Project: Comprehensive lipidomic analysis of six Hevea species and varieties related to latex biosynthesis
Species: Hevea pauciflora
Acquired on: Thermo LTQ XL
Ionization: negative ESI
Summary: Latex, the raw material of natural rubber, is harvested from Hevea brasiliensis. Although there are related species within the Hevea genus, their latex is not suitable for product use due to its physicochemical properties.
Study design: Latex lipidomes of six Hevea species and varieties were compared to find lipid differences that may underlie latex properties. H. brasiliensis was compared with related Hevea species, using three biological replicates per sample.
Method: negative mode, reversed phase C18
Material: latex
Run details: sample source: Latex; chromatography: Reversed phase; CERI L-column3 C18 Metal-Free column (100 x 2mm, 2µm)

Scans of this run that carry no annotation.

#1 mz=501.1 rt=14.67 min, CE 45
+++ (>33%): 115.3 501.1 | ++ (8-33%): 111.3 132.9 150.5 186.2 186.8 205.6 289.3 317.4 346.7 373.9 385.6

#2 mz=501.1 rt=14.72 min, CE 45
+++ (>33%): 162.0 204.2 312.6 327.7 501.1 | ++ (8-33%): 119.1 137.0 141.4 143.2 150.2 205.5 232.0 251.4 290.3 419.6

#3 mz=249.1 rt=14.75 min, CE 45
+++ (>33%): 105.5 106.4 131.8 141.8 159.8 159.9 187.6 238.4

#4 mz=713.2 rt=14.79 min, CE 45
+++ (>33%): 669.2 713.2 | ++ (8-33%): 104.4 106.2 114.0 114.1 118.9 135.0 139.7 164.8 178.1 433.5 477.5 544.5 565.9 587.4 670.2

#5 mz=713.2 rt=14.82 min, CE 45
+++ (>33%): 669.2 713.2 | ++ (8-33%): 119.2 122.1 125.7 143.0 152.1 156.9 169.1 170.0 190.4 194.8 204.6 206.3 225.4 226.4 252.5 309.6 342.7 356.0 400.9 405.9 451.3 491.1 579.1 594.6 604.2 658.6 703.4

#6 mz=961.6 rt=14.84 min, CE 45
+++ (>33%): 100.8 104.9 106.0 124.1 130.6 178.0 188.0 195.4 199.5 247.7 316.8 434.8 813.5

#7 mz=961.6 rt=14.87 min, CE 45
+++ (>33%): 169.7 176.6 316.3 325.8 372.6 483.8 631.9 676.4 752.4 824.9 951.3

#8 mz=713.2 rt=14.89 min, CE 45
+++ (>33%): 669.2 713.2 | ++ (8-33%): 108.4 109.3 109.9 110.2 110.7 111.5 133.4 148.9 189.5 199.4 391.6 668.0

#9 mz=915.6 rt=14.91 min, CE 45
+++ (>33%): 915.6 | ++ (8-33%): 101.7 104.7 112.3 118.4 153.9 158.8 174.3 176.9 184.3 190.7 223.5 235.4 255.8 266.8 298.8 392.9 425.5 531.6 641.7

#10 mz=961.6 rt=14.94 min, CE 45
+++ (>33%): 118.1 124.1 135.3 190.2 237.3 266.0 304.2 470.4 508.9 511.8 647.9 716.0 767.9 770.3

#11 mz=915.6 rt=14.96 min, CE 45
+++ (>33%): 288.5 667.6 915.6 | ++ (8-33%): 102.2 114.9 114.9 119.5 119.8 129.7 133.5 133.5 149.1 151.9 163.4 227.2 314.4 314.5 866.2

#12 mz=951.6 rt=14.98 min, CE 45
+++ (>33%): 119.2 157.6 183.1 194.5 271.1 279.8 385.7 426.1 732.7 825.7 836.5

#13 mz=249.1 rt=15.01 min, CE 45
+++ (>33%): 100.8 101.9 140.9 177.5 179.4

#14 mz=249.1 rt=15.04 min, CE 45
+++ (>33%): 108.7 130.2 150.4 174.1 174.8 177.1 181.3 202.9 219.5

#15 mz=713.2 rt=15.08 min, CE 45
+++ (>33%): 669.2 713.2 | ++ (8-33%): 102.9 109.9 152.8 199.7 309.6 395.1 574.5 673.8

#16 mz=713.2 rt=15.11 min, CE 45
+++ (>33%): 669.2 713.2 | ++ (8-33%): 101.6 178.6 230.9 234.1 249.9 307.9 321.7 333.2 403.1 407.9 430.5

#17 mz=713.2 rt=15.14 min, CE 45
+++ (>33%): 669.2 713.2 | ++ (8-33%): 117.1 117.5 142.0 152.9 153.8 159.1 160.1 168.9 174.1 199.9 208.1 212.2 230.5 244.8 249.8 255.2 281.3 492.1 624.5

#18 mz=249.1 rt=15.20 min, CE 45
+++ (>33%): 117.8 120.2 130.3 133.1 159.7 163.8 234.0 249.1

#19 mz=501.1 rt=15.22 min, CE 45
+++ (>33%): 501.1 | ++ (8-33%): 109.1 115.5 117.6 120.2 129.7 145.8 167.6 189.5 196.7 242.3 253.2 265.2 308.8 436.3

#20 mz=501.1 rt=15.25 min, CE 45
+++ (>33%): 501.1 | ++ (8-33%): 110.4 113.1 120.6 146.7 161.5 172.0 174.1 179.5 183.4 194.7 200.6 229.3 238.1 375.7 427.7

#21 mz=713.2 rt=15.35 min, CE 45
+++ (>33%): 713.2 | ++ (8-33%): 104.6 106.0 111.8 112.4 114.2 132.7 135.6 136.9 170.6 186.1 207.0 214.5 215.5 241.1 254.2 277.1 438.9 497.7 531.3 536.4 638.8 642.6 669.2

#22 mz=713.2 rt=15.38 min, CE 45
+++ (>33%): 713.2 | ++ (8-33%): 154.4 156.2 157.1 169.2 217.6 231.3 417.1 472.4 484.2 519.2 520.3 532.6 594.1

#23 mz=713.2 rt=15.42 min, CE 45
+++ (>33%): 713.2 | ++ (8-33%): 102.3 105.4 149.8 165.9 203.4 272.9 298.6 333.5 372.2 403.1

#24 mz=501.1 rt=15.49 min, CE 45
+++ (>33%): 111.4 145.1 153.0 170.3 179.7 191.0 314.5 351.9 501.1

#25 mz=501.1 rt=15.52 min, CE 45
+++ (>33%): 501.1 | ++ (8-33%): 144.8 166.8 218.2 220.5 241.3 378.4 399.0 412.4

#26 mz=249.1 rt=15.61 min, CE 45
+++ (>33%): 109.1 110.8 111.9 163.9 167.6 188.9

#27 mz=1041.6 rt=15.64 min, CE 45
+++ (>33%): 124.5 368.3 417.4 446.0 610.4 1016.3

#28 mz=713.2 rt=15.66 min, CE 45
+++ (>33%): 713.2 | ++ (8-33%): 100.8 105.7 112.1 121.3 125.0 133.7 135.5 152.2 159.0 246.6 277.3 278.9 392.2 478.9 482.0 691.8

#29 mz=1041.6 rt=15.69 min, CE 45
+++ (>33%): 101.1 102.2 107.0 107.6 130.1 132.5 135.6 137.6 177.7 189.3 195.6 218.5 310.7 403.2 457.7 501.8

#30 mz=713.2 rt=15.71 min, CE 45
+++ (>33%): 669.2 713.2 | ++ (8-33%): 102.3 113.2 149.6 189.3 245.2 496.0

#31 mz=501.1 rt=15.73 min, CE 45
+++ (>33%): 127.3 132.6 227.1 244.1 278.8 336.2 397.4 421.9 501.1

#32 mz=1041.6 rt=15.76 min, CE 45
+++ (>33%): 109.3 115.7 130.7 146.5 153.8 155.2 194.6 208.6 298.0 391.8 442.2 474.8 580.0

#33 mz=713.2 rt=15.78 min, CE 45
+++ (>33%): 713.2 | ++ (8-33%): 109.0 109.2 112.8 117.3 124.4 126.6 143.4 145.8 174.7 175.9 211.1 222.1 390.6 531.5 669.2

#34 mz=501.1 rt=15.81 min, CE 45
+++ (>33%): 501.1 | ++ (8-33%): 115.5 116.4 124.9 126.1 131.7 132.3 139.5 145.8 151.9 168.4 174.0 218.9 236.1 356.9 368.3

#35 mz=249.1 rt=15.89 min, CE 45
+++ (>33%): 104.1 160.5 249.1 | ++ (8-33%): 101.6 122.6 140.4 181.0 218.9

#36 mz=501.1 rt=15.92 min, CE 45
+++ (>33%): 177.3 188.1 205.7 216.2 230.8 235.3 241.0 254.5 257.0 292.4 501.1

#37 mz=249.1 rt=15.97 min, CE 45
+++ (>33%): 107.9 123.0 146.5 174.0 207.4 216.0 227.9

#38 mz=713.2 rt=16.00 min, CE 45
+++ (>33%): 100.9 102.5 124.8 125.5 125.5 128.4 156.3 174.5 235.7 240.4 266.2 299.1 399.4 417.3 509.8 595.0 713.2

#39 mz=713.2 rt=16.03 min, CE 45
+++ (>33%): 201.2 669.2 713.2 | ++ (8-33%): 101.2 103.4 166.6 230.7 258.8 302.7 322.2 378.3 404.5 463.4 519.4 564.9 619.2

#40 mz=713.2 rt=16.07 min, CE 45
+++ (>33%): 110.7 111.2 114.4 115.7 289.7 669.2 713.2 | ++ (8-33%): 142.4 150.7 160.7 166.3 288.3 348.4 378.0
